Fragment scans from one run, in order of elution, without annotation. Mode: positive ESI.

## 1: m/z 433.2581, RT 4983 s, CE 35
415.1221 ... 211
268.9529 ... 305
251.1338 ... 1000
233.1444 ... 277
215.1248 ... 234
165.0511 ... 31
150.9896 ... 21
146.9991 ... 80
136.9301 ... 26
135.1325 ... 26

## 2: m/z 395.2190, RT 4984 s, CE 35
378.4167 ... 59
377.3833 ... 351
376.4464 ... 78
337.3393 ... 103
312.1339 ... 57
311.3374 ... 157
245.1939 ... 1000
243.1759 ... 44
219.0518 ... 57
147.0219 ... 50

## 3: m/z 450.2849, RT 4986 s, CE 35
432.8856 ... 1000
415.0531 ... 22
394.4447 ... 15
288.0260 ... 11
268.9888 ... 39
251.1247 ... 29
171.0971 ... 14

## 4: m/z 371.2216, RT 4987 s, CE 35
355.0529 ... 617
353.1783 ... 1000
339.0445 ... 208
329.1392 ... 257
288.2582 ... 149
279.2477 ... 340
252.9631 ... 153
206.2076 ... 330
189.2158 ... 204
176.8708 ... 166

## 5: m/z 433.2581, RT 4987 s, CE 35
416.1236 ... 351
415.4874 ... 112
351.2004 ... 294
271.0447 ... 91
270.1497 ... 279
269.0354 ... 175
252.1346 ... 1000
251.1592 ... 547
234.2185 ... 219
216.2068 ... 243

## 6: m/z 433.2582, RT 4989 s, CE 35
415.2353 ... 217
414.4950 ... 59
270.9590 ... 23
269.1948 ... 307
251.0745 ... 1000
233.0814 ... 262
215.1908 ... 186
168.9789 ... 27
165.0695 ... 29
147.0349 ... 73

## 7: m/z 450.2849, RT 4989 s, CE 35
433.0367 ... 1000
432.4090 ... 275
415.0918 ... 33
362.2337 ... 15
313.2702 ... 13
298.1680 ... 17
268.9384 ... 43
251.3006 ... 57
198.1836 ... 13
167.9108 ... 15

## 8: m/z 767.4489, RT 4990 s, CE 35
750.4149 ... 270
749.3860 ... 1000
723.1840 ... 302
721.4294 ... 337
719.1458 ... 307
705.1092 ... 917
692.5921 ... 393
617.4958 ... 295
563.3854 ... 415
525.3160 ... 432

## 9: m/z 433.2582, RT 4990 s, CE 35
416.5049 ... 224
415.9030 ... 341
351.2670 ... 1000
272.1558 ... 324
252.1678 ... 895
251.2301 ... 586
234.2552 ... 244
233.2784 ... 152
216.1353 ... 318
215.1014 ... 144

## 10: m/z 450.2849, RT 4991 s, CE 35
433.0830 ... 1000
432.4636 ... 380
392.3521 ... 16
373.4145 ... 30
313.6860 ... 19
282.2827 ... 25
281.0893 ... 21
268.9781 ... 134
251.0628 ... 66
149.1114 ... 29

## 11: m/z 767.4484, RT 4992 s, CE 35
749.5099 ... 330
705.1833 ... 1000
611.5600 ... 128
605.3809 ... 162
569.3847 ... 173
549.3442 ... 188
515.7415 ... 112
479.4607 ... 111
427.1122 ... 186
394.2999 ... 232

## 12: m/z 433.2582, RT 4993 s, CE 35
416.2924 ... 491
351.1707 ... 1000
272.2362 ... 186
270.0971 ... 382
268.8831 ... 323
252.1365 ... 986
251.2118 ... 399
234.2025 ... 260
233.0950 ... 217
215.1727 ... 223

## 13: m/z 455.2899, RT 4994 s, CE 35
437.1543 ... 1000
393.2073 ... 47
313.3647 ... 716
291.2109 ... 208

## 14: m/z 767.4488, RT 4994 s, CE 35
748.7492 ... 286
735.4056 ... 124
731.0837 ... 193
707.2095 ... 89
705.2771 ... 1000
684.7553 ... 87
467.3607 ... 88
395.1799 ... 241
313.1601 ... 365
257.2626 ... 108

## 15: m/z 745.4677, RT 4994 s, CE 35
727.3131 ... 1000
713.1530 ... 391
631.5956 ... 125
603.1688 ... 127
581.8299 ... 105
545.1851 ... 166
523.3326 ... 116
434.1609 ... 105
282.9183 ... 156
266.8526 ... 121

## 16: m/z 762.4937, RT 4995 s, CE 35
744.2335 ... 1000
688.6023 ... 217
607.3519 ... 314
578.2731 ... 214
480.1215 ... 198
459.0892 ... 259
454.3031 ... 186
432.4645 ... 250
358.9551 ... 341
334.3226 ... 278

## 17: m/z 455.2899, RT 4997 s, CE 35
437.0993 ... 1000
393.1253 ... 45
313.2957 ... 753
291.2371 ... 71

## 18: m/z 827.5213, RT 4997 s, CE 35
809.6080 ... 211
804.7145 ... 260
675.3896 ... 153
665.4172 ... 724
581.3225 ... 188
523.3759 ... 153
455.3262 ... 1000
395.3763 ... 222
305.0852 ... 174
291.1963 ... 842

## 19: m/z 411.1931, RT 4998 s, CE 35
393.4070 ... 1000
369.3156 ... 141
368.4063 ... 163
350.8080 ... 191
323.1657 ... 141
270.8720 ... 102
260.1892 ... 119
258.0660 ... 200
257.1667 ... 568
190.0386 ... 125

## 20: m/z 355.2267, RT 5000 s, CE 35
337.2533 ... 361
299.2139 ... 49
281.1509 ... 42
271.1335 ... 25
257.2222 ... 381
255.1493 ... 40
231.1991 ... 36
205.0607 ... 61
191.1183 ... 108
148.9928 ... 1000

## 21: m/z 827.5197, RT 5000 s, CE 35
809.3570 ... 258
793.3768 ... 132
679.1112 ... 151
665.2711 ... 246
621.4420 ... 111
613.2981 ... 115
455.2855 ... 1000
443.2763 ... 130
311.1893 ... 155
291.1054 ... 185

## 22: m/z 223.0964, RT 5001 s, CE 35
208.1284 ... 181
195.0371 ... 913
193.0455 ... 1000
191.0573 ... 76
182.0181 ... 221
165.0514 ... 220
163.0099 ... 41
161.0220 ... 20
134.9965 ... 39
133.0820 ... 25

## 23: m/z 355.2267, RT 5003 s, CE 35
337.1929 ... 395
299.2066 ... 49
281.1863 ... 30
257.2418 ... 404
255.2628 ... 41
231.1261 ... 32
205.1774 ... 62
191.0161 ... 124
151.0265 ... 32
149.0170 ... 1000

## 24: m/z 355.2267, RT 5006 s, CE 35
337.3459 ... 359
336.7245 ... 43
299.1544 ... 45
281.2324 ... 28
257.1296 ... 415
231.1656 ... 42
217.1435 ... 28
205.1744 ... 72
191.0510 ... 121
148.9969 ... 1000

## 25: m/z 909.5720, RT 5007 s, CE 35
874.3560 ... 16
846.9953 ... 14
698.4335 ... 13
519.3648 ... 15
456.3167 ... 22
455.2861 ... 1000
454.6749 ... 101
437.2159 ... 180
392.9628 ... 45
313.3635 ... 123

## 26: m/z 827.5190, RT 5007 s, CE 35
809.3698 ... 921
767.6462 ... 504
765.0297 ... 439
741.4678 ... 322
697.2476 ... 389
665.5914 ... 1000
662.3845 ... 366
639.4556 ... 591
529.6891 ... 358
455.3878 ... 626

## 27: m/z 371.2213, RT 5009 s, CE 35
361.4099 ... 284
355.0698 ... 437
353.0850 ... 1000
339.0967 ... 177
311.2486 ... 266
255.2968 ... 209
221.0665 ... 198
205.1398 ... 276
203.0777 ... 330
191.1777 ... 187

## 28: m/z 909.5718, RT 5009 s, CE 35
891.3381 ... 24
877.7046 ... 26
793.6379 ... 23
601.5480 ... 26
546.5083 ... 21
542.5396 ... 17
455.1769 ... 1000
437.2359 ... 228
349.3478 ... 17
313.3483 ... 238

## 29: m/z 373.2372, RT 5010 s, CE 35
357.0366 ... 161
356.1355 ... 1000
338.2715 ... 474
326.6572 ... 144
318.3966 ... 151
312.2136 ... 462
274.1992 ... 406
273.1838 ... 256
260.2376 ... 200
256.2264 ... 151

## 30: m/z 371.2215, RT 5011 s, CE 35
355.1459 ... 532
353.2818 ... 1000
342.9775 ... 223
327.0591 ... 118
325.0991 ... 124
231.1783 ... 127
203.1334 ... 140
176.9907 ... 167
165.0330 ... 222
132.9172 ... 151

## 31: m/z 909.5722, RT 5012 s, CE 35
890.5893 ... 25
846.9335 ... 25
819.3861 ... 35
711.7711 ... 35
690.7629 ... 27
631.4489 ... 28
455.1839 ... 1000
437.1201 ... 210
409.2717 ... 27
313.2749 ... 386

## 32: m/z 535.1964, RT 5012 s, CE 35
517.3582 ... 1000
516.4399 ... 334
505.3909 ... 174
493.4571 ... 161
445.2274 ... 189
358.2797 ... 154
357.1818 ... 280
314.2391 ... 182
309.3063 ... 227
296.3688 ... 261

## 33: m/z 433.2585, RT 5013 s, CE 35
415.7383 ... 60
414.9540 ... 273
375.2935 ... 55
313.1131 ... 38
271.1031 ... 321
269.1115 ... 307
251.2566 ... 1000
233.1422 ... 299
215.1524 ... 184
146.9616 ... 85

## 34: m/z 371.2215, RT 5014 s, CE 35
353.2365 ... 1000
343.4019 ... 116
325.0815 ... 270
231.0574 ... 126
220.8364 ... 103
205.1010 ... 114
176.9470 ... 271
148.9752 ... 136
138.9559 ... 109
132.9879 ... 245

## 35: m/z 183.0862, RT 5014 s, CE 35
168.0665 ... 16
164.9578 ... 1000
146.9623 ... 583
141.8474 ... 36
129.0241 ... 109
123.0989 ... 14
111.0109 ... 28
99.0108 ... 31
86.9473 ... 16
68.9347 ... 38

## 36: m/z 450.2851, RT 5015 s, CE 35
433.0595 ... 1000
432.1151 ... 895
421.2378 ... 244
392.4102 ... 171
356.2226 ... 106
336.3551 ... 137
297.1785 ... 103
234.2168 ... 141
229.9262 ... 109
150.8771 ... 187

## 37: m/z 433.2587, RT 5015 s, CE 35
416.4976 ... 30
415.1115 ... 290
402.3691 ... 35
271.1447 ... 220
269.0851 ... 450
251.1358 ... 1000
233.2343 ... 227
215.1888 ... 219
146.9353 ... 73
135.0490 ... 31

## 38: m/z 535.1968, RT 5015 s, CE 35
517.3517 ... 1000
516.3603 ... 445
489.4066 ... 219
449.1774 ... 206
363.0104 ... 365
341.2765 ... 494
310.8463 ... 275
309.1831 ... 205
287.0503 ... 270
284.9114 ... 233

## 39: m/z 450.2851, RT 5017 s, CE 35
433.1136 ... 573
432.2360 ... 1000
406.2618 ... 126
373.4007 ... 91
367.3698 ... 108
295.9246 ... 93
268.9036 ... 118
251.2938 ... 84
233.0488 ... 92
179.0771 ... 102

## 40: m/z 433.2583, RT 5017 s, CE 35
416.2744 ... 48
415.0336 ... 385
271.1639 ... 228
269.1771 ... 364
251.1538 ... 1000
233.2494 ... 209
215.0913 ... 300
164.9387 ... 33
147.0938 ... 111
137.1401 ... 44

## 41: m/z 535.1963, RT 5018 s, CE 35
518.2448 ... 222
517.4102 ... 1000
516.3835 ... 415
499.4481 ... 255
451.0639 ... 157
409.1863 ... 214
401.2285 ... 191
341.2040 ... 305
286.9837 ... 265
283.3231 ... 180

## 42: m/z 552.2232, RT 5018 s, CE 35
535.1634 ... 325
534.2648 ... 512
533.3482 ... 1000
506.4630 ... 526
494.2703 ... 228
491.5434 ... 199
477.3272 ... 236
476.0767 ... 255
465.7350 ... 241
162.9858 ... 385

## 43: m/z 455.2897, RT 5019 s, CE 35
437.2324 ... 1000
393.1814 ... 60
313.2981 ... 808
291.2789 ... 112

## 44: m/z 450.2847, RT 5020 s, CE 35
432.9313 ... 1000
432.0285 ... 266
404.4456 ... 36
391.8999 ... 32
369.3662 ... 34
359.7889 ... 35
347.0793 ... 29
315.3674 ... 37
269.0682 ... 39
197.0544 ... 26

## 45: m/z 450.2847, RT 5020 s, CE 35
434.1393 ... 206
433.1585 ... 1000
393.1905 ... 80
392.2111 ... 97
391.3664 ... 236
337.2468 ... 92
296.2847 ... 160
276.2066 ... 59
251.3149 ... 122
216.9984 ... 71

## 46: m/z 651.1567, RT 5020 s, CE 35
633.2559 ... 17
632.4996 ... 13
607.0486 ... 14
564.9999 ... 59
519.0792 ... 682
509.2858 ... 81
475.2278 ... 34
433.0776 ... 57
403.1625 ... 21
271.0804 ... 1000

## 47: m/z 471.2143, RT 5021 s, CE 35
452.9322 ... 310
443.2166 ... 47
430.1031 ... 193
425.0667 ... 159
383.2621 ... 57
355.4144 ... 43
307.1805 ... 1000
281.1091 ... 88
218.9127 ... 76
218.0315 ... 74

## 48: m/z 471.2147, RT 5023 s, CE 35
453.1670 ... 165
452.4599 ... 114
443.0615 ... 123
435.5352 ... 111
430.1417 ... 192
425.2637 ... 91
396.8988 ... 62
339.3245 ... 81
307.2424 ... 1000
217.9200 ... 111

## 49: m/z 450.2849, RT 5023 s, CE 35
433.7564 ... 1000
432.6501 ... 273
390.9900 ... 86
389.1815 ... 75
387.3946 ... 54
361.2549 ... 94
348.3273 ... 69
320.3986 ... 46
313.0437 ... 53
295.0606 ... 80

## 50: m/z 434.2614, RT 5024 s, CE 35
416.3353 ... 430
272.2232 ... 197
270.1261 ... 478
269.2427 ... 129
252.1139 ... 1000
251.0774 ... 559
234.1396 ... 272
233.0709 ... 149
216.1503 ... 362
215.1636 ... 190

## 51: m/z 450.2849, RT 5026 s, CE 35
441.7484 ... 43
433.7290 ... 1000
432.6857 ... 185
391.3031 ... 40
389.6996 ... 31
320.8734 ... 38
317.0336 ... 46
305.0236 ... 33
251.1144 ... 38
195.2488 ... 55

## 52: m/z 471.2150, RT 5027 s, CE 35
453.2946 ... 200
452.3867 ... 137
447.7394 ... 53
439.0371 ... 58
430.1997 ... 158
425.4442 ... 77
383.0545 ... 60
307.3136 ... 1000
217.8782 ... 80
213.0708 ... 56

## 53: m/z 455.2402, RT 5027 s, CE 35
437.0062 ... 718
393.2804 ... 42
313.3814 ... 616
291.1703 ... 1000
283.3077 ... 14
187.0291 ... 38

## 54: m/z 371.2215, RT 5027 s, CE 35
355.3704 ... 1000
337.1473 ... 195
329.3507 ... 147
327.1780 ... 143
317.2700 ... 149
283.3051 ... 188
273.0062 ... 255
257.0659 ... 182
229.0982 ... 170
191.1032 ... 230

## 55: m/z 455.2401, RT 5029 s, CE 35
437.2636 ... 351
393.1344 ... 24
313.3484 ... 400
291.2443 ... 1000
187.0198 ... 28

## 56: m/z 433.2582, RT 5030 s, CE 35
417.0665 ... 194
416.1537 ... 368
272.1604 ... 146
270.1080 ... 394
269.0885 ... 196
252.1621 ... 1000
251.1748 ... 437
234.2858 ... 270
233.1550 ... 116
216.2394 ... 122

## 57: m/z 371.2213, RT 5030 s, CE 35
364.8015 ... 84
357.7578 ... 127
355.2098 ... 1000
330.9874 ... 172
283.3397 ... 94
279.3507 ... 121
273.2834 ... 174
235.1789 ... 136
217.1740 ... 115
148.9991 ... 150

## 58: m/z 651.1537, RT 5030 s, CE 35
632.5139 ... 15
565.0702 ... 70
519.1478 ... 617
509.4478 ... 127
501.1749 ... 16
475.0547 ... 27
433.1007 ... 42
403.2738 ... 29
313.3189 ... 23
271.1542 ... 1000

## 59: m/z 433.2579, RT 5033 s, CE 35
416.0376 ... 371
272.2065 ... 85
270.0767 ... 196
268.9225 ... 346
252.2081 ... 1000
251.1061 ... 411
234.2043 ... 224
216.2298 ... 109
215.1719 ... 166
169.1906 ... 81

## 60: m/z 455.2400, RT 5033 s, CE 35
437.1249 ... 350
393.0132 ... 32
313.3215 ... 270
291.2239 ... 1000
187.0501 ... 41

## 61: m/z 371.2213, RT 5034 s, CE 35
356.0560 ... 272
355.3352 ... 1000
337.2712 ... 288
317.3820 ... 186
303.2386 ... 137
289.1602 ... 145
246.2694 ... 140
205.1236 ... 176
203.8304 ... 162
191.0802 ... 170

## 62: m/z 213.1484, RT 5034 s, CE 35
195.1071 ... 15
181.0377 ... 1000

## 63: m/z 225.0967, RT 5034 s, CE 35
206.9869 ... 1000
197.1173 ... 142
188.9876 ... 81
184.0009 ... 407
183.0426 ... 311
179.1228 ... 74
169.0798 ... 80
165.0434 ... 86
147.1250 ... 70
122.9963 ... 83

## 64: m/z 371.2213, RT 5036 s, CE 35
353.2508 ... 1000
352.2480 ... 123
335.0175 ... 114
297.0217 ... 272
282.9476 ... 134
221.1813 ... 168
205.1026 ... 107
177.0631 ... 163
165.0392 ... 482
133.1204 ... 226

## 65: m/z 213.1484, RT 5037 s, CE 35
195.0933 ... 12
181.0169 ... 1000

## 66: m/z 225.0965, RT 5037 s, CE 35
208.9765 ... 95
207.0806 ... 1000
197.0951 ... 304
189.0324 ... 174
183.9775 ... 401
183.0975 ... 224
178.9489 ... 215
164.9814 ... 131
147.0116 ... 91
105.0062 ... 117

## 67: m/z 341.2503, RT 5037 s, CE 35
323.2734 ... 1000
313.1256 ... 42
247.2724 ... 47
217.2382 ... 25
161.0440 ... 36
149.0631 ... 31
147.0329 ... 28
135.0284 ... 36
121.0847 ... 33
109.0077 ... 24

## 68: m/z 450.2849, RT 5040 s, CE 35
433.5286 ... 14
432.8273 ... 1000
431.3750 ... 44
415.1556 ... 12
414.4204 ... 14
397.2681 ... 13
392.0835 ... 11
389.1873 ... 12
269.2541 ... 60
251.0752 ... 46

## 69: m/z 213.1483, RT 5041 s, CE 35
181.0184 ... 1000

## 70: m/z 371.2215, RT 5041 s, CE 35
353.3337 ... 1000
352.6912 ... 352
327.3629 ... 154
325.2574 ... 117
297.2067 ... 198
231.0953 ... 155
221.0889 ... 127
177.2015 ... 155
164.9681 ... 351
150.9389 ... 125

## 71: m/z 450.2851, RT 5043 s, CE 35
432.8492 ... 1000
432.1153 ... 84
431.3127 ... 47
427.6662 ... 15
414.4465 ... 16
354.6716 ... 16
349.1794 ... 15
269.0400 ... 120
267.9869 ... 14
251.0825 ... 55

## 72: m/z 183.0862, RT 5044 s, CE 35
164.9791 ... 1000
146.9571 ... 618
142.0084 ... 28
141.0332 ... 165
139.9944 ... 51
128.9756 ... 112
127.0543 ... 17
110.9360 ... 34
98.9249 ... 30
86.9082 ... 14

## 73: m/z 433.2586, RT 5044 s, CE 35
415.1823 ... 267
396.9328 ... 36
299.0598 ... 83
271.1176 ... 206
269.1951 ... 304
251.1188 ... 1000
233.1324 ... 230
215.1736 ... 236
151.0895 ... 46
147.1015 ... 64

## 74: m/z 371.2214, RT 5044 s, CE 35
354.8409 ... 167
353.3368 ... 1000
325.2307 ... 64
297.1700 ... 182
283.2457 ... 70
231.2166 ... 95
221.2480 ... 88
191.0837 ... 59
177.1895 ... 90
165.0489 ... 175

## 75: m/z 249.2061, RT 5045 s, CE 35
231.0064 ... 187
221.1848 ... 36
207.2410 ... 27
202.9867 ... 51
193.0168 ... 31
174.8670 ... 89
172.8876 ... 1000
116.9281 ... 120
114.9171 ... 342
100.9747 ... 68

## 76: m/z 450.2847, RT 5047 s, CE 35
432.9531 ... 1000
432.2566 ... 357
414.9939 ... 33
392.3210 ... 25
383.0806 ... 16
362.1998 ... 18
269.0063 ... 228
251.0751 ... 119
199.2488 ... 25
149.0673 ... 17

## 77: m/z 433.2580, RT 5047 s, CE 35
415.2601 ... 365
414.3680 ... 155
299.1514 ... 67
271.1106 ... 512
269.1272 ... 441
251.1558 ... 1000
233.2053 ... 331
215.1452 ... 245
168.8899 ... 51
165.1292 ... 59

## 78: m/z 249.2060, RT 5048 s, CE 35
230.9972 ... 190
221.2118 ... 34
204.9867 ... 21
203.2496 ... 21
174.9416 ... 109
172.9324 ... 1000
133.0450 ... 23
116.9204 ... 108
115.1001 ... 185
100.9140 ... 49

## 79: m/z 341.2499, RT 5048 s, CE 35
323.2557 ... 1000
305.2418 ... 41
247.3050 ... 49
245.1861 ... 24
231.1950 ... 25
217.1406 ... 27
191.1579 ... 24
161.0936 ... 30
135.0715 ... 40
121.0353 ... 40

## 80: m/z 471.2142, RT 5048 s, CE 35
453.3119 ... 407
452.2702 ... 254
430.0339 ... 758
425.1925 ... 185
389.7326 ... 221
383.1343 ... 251
373.3197 ... 285
369.4211 ... 212
307.2478 ... 1000
217.9041 ... 396

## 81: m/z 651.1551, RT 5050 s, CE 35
633.1304 ... 20
565.1323 ... 57
519.1061 ... 620
509.3105 ... 75
501.2053 ... 19
475.1567 ... 25
433.1573 ... 47
403.1077 ... 16
313.1965 ... 24
271.0804 ... 1000

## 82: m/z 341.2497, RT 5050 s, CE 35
323.2044 ... 1000
305.1909 ... 35
299.3325 ... 25
247.2500 ... 54
231.1135 ... 32
217.1989 ... 31
191.0859 ... 23
161.0246 ... 23
149.0490 ... 28
135.0896 ... 42

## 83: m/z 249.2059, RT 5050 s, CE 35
231.1102 ... 201
221.1352 ... 38
205.0661 ... 30
202.9972 ... 33
189.0989 ... 29
174.9071 ... 67
173.0382 ... 1000
116.9995 ... 81
114.9315 ... 291
100.8958 ... 53

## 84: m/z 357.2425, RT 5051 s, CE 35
339.3211 ... 1000
329.2643 ... 63
271.3406 ... 76
257.2185 ... 415
255.2151 ... 56
231.2311 ... 51
205.2297 ... 58
191.0821 ... 86
151.0709 ... 562
109.0131 ... 52

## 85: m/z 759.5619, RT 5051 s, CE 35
741.4869 ... 423
723.2571 ... 730
705.2228 ... 402
670.1465 ... 506
627.2860 ... 413
559.3334 ... 339
535.4976 ... 555
527.3752 ... 1000
422.4879 ... 335
284.1132 ... 322

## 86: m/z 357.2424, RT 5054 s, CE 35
339.2782 ... 1000
321.3315 ... 71
271.1542 ... 71
257.1809 ... 449
255.3060 ... 52
231.1545 ... 69
205.1628 ... 54
191.1781 ... 113
151.1175 ... 538
109.0537 ... 62

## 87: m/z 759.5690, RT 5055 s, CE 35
741.5870 ... 1000
689.5784 ... 555
680.6576 ... 561
607.0924 ... 613
597.5103 ... 721
497.3730 ... 623
483.0458 ... 777
479.3947 ... 783
441.2726 ... 611
240.9715 ... 976

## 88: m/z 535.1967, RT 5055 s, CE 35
517.8937 ... 365
517.1766 ... 1000
489.3017 ... 160
488.5014 ... 161
477.2302 ... 290
475.4521 ... 166
473.3696 ... 116
428.2319 ... 128
401.0521 ... 119
297.1795 ... 139

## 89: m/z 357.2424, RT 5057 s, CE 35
339.2668 ... 1000
273.2379 ... 51
271.3069 ... 55
257.1710 ... 615
255.0636 ... 81
231.1330 ... 80
205.1258 ... 129
191.0703 ... 130
189.0258 ... 69
151.1032 ... 780

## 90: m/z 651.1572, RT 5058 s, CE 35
632.7362 ... 33
565.0279 ... 59
519.1269 ... 646
509.2755 ... 57
474.9892 ... 42
433.0833 ... 45
403.1776 ... 17
313.3750 ... 16
271.0179 ... 1000

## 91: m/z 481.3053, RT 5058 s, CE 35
463.2873 ... 66
393.3362 ... 12
339.3063 ... 1000

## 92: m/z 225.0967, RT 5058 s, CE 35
209.1250 ... 88
207.1151 ... 1000
197.0965 ... 215
189.0850 ... 134
184.0359 ... 365
183.1452 ... 231
179.1260 ... 184
169.1434 ... 74
147.0168 ... 88
104.9667 ... 73

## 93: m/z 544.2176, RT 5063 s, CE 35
526.5103 ... 607
525.3277 ... 524
508.9211 ... 274
300.9748 ... 707
275.1852 ... 107
269.0280 ... 244
245.0720 ... 103
241.1631 ... 1000
202.9881 ... 103
191.0248 ... 298

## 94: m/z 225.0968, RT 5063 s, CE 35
209.2367 ... 113
208.1103 ... 78
207.0354 ... 1000
197.0991 ... 173
189.1280 ... 130
183.9452 ... 463
182.9277 ... 217
179.0717 ... 119
165.0829 ... 99
147.0936 ... 70

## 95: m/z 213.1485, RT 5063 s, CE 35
195.1286 ... 32
181.0331 ... 1000

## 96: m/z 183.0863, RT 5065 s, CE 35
164.9589 ... 1000
147.0417 ... 621
142.0085 ... 28
141.0320 ... 410
140.0090 ... 130
128.9196 ... 105
127.0428 ... 35
110.9610 ... 33
99.0241 ... 31
68.9415 ... 43

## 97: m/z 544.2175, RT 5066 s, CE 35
526.4433 ... 473
525.2955 ... 395
509.0442 ... 240
477.1929 ... 170
300.9442 ... 767
275.0846 ... 168
268.9748 ... 247
241.1802 ... 1000
235.0774 ... 121
191.1455 ... 273

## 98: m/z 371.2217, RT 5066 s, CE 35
353.2356 ... 1000
325.0927 ... 181
269.2255 ... 95
247.0729 ... 126
220.9963 ... 158
205.1264 ... 102
177.0157 ... 184
165.0449 ... 174
150.9793 ... 140
132.9241 ... 255

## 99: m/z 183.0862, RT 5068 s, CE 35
164.9609 ... 1000
146.9455 ... 596
141.9842 ... 33
141.0044 ... 363
140.0588 ... 115
129.0428 ... 119
127.0111 ... 20
110.9675 ... 36
98.9672 ... 26
68.9538 ... 38

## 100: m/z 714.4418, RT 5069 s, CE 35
696.4872 ... 95
695.5399 ... 128
678.8137 ... 310
661.4034 ... 350
535.6504 ... 56
517.3063 ... 1000
512.3904 ... 74
499.3134 ... 140
365.6979 ... 81
307.2058 ... 60

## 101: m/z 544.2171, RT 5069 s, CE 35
526.5373 ... 312
525.3708 ... 358
509.1181 ... 186
477.0089 ... 241
301.0371 ... 820
275.0699 ... 165
269.1219 ... 153
241.0407 ... 1000
235.0731 ... 138
191.0239 ... 302

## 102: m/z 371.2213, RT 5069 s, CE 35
353.3591 ... 1000
310.3224 ... 99
297.0051 ... 127
283.2266 ... 165
272.9965 ... 108
221.1652 ... 262
176.9060 ... 158
165.0254 ... 167
133.0841 ... 292
123.1004 ... 105

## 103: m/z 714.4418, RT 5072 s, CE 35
695.5349 ... 101
679.0750 ... 145
661.3502 ... 228
517.2903 ... 1000
499.4379 ... 141
469.2847 ... 32
453.7108 ... 51
310.9734 ... 31
307.3344 ... 62
285.2049 ... 43

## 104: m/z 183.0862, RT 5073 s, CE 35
164.9460 ... 1000
146.9648 ... 620
142.0074 ... 35
141.0112 ... 255
140.0280 ... 72
129.0221 ... 111
113.0585 ... 17
110.9651 ... 34
98.9879 ... 31
68.8798 ... 40

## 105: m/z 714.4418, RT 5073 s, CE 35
698.6552 ... 187
697.4323 ... 360
679.2875 ... 136
662.4131 ... 179
608.6965 ... 149
518.2935 ... 1000
517.4210 ... 337
489.2673 ... 149
469.1904 ... 217
267.0997 ... 165

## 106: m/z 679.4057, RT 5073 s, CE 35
661.2935 ... 1000
643.3680 ... 264
625.4869 ... 138
519.3890 ... 187
517.3639 ... 368
427.2186 ... 85
411.3347 ... 88
307.2496 ... 142
301.1470 ... 110
283.1772 ... 85

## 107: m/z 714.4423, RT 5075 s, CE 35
697.2916 ... 40
695.9777 ... 53
679.1753 ... 158
661.4030 ... 208
654.5133 ... 42
636.4189 ... 33
517.3030 ... 1000
499.3458 ... 159
407.4323 ... 32
307.3828 ... 37

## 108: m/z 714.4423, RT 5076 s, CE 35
700.7457 ... 214
696.8780 ... 301
679.8132 ... 540
662.1772 ... 322
581.1863 ... 244
539.3771 ... 227
518.4037 ... 1000
517.5405 ... 256
500.3297 ... 285
499.3215 ... 360

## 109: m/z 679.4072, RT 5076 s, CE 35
661.3264 ... 1000
643.3229 ... 164
625.1937 ... 97
519.4005 ... 174
517.4279 ... 363
499.4589 ... 95
343.0688 ... 80
309.2281 ... 120
251.2969 ... 88
211.1464 ... 121

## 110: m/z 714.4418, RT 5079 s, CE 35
697.5029 ... 1000
679.8388 ... 604
662.0128 ... 313
610.9969 ... 576
599.2122 ... 347
521.2411 ... 327
518.5352 ... 975
517.3939 ... 311
375.3094 ... 331
317.2531 ... 360

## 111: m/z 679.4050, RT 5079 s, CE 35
661.4656 ... 1000
660.7672 ... 164
643.4783 ... 176
535.3233 ... 195
519.5328 ... 100
517.3214 ... 358
499.3666 ... 118
427.4721 ... 131
307.2510 ... 190
211.0238 ... 173

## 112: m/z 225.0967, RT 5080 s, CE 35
208.2646 ... 96
207.0721 ... 1000
197.0883 ... 123
189.0151 ... 101
183.9164 ... 240
183.1365 ... 253
179.0562 ... 132
165.0780 ... 93
154.8609 ... 38
147.0152 ... 50

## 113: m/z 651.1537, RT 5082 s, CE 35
632.5953 ... 19
565.0211 ... 52
519.2456 ... 587
518.5932 ... 36
501.1962 ... 22
475.2000 ... 33
433.0244 ... 57
403.1207 ... 29
271.0317 ... 1000

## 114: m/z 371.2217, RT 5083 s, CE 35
355.1499 ... 185
353.2933 ... 1000
343.3841 ... 116
329.3576 ... 84
327.2249 ... 157
283.3196 ... 98
221.1206 ... 110
191.1421 ... 98
177.0374 ... 106
133.0165 ... 114

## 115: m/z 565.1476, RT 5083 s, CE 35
548.1727 ... 35
547.1845 ... 164
546.3704 ... 54
505.3485 ... 29
504.1478 ... 25
479.9160 ... 38
433.0256 ... 513
403.1968 ... 87
379.0773 ... 23
271.0711 ... 1000

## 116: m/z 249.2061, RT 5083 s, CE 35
231.1128 ... 234
220.9219 ... 40
203.0300 ... 32
191.1104 ... 29
175.0671 ... 103
173.0936 ... 1000
132.9281 ... 40
116.9301 ... 135
114.9407 ... 408
100.9359 ... 55

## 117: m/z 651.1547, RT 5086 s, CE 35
633.3565 ... 39
607.1283 ... 11
565.0488 ... 60
519.0308 ... 650
501.3059 ... 18
474.9200 ... 14
433.1080 ... 32
403.2419 ... 17
271.1127 ... 1000

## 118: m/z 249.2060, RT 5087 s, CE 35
231.0771 ... 198
221.1512 ... 44
207.0311 ... 26
203.1006 ... 45
193.0525 ... 37
175.0027 ... 78
172.9182 ... 1000
132.9623 ... 29
116.9128 ... 106
114.9349 ... 383

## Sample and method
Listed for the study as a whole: Petroselinum crispum, blank sample
Mass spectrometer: LTQ-FT (Thermo Fisher Scientific)
Sample: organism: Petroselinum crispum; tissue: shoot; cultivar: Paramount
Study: LC-MS analysis of parsley
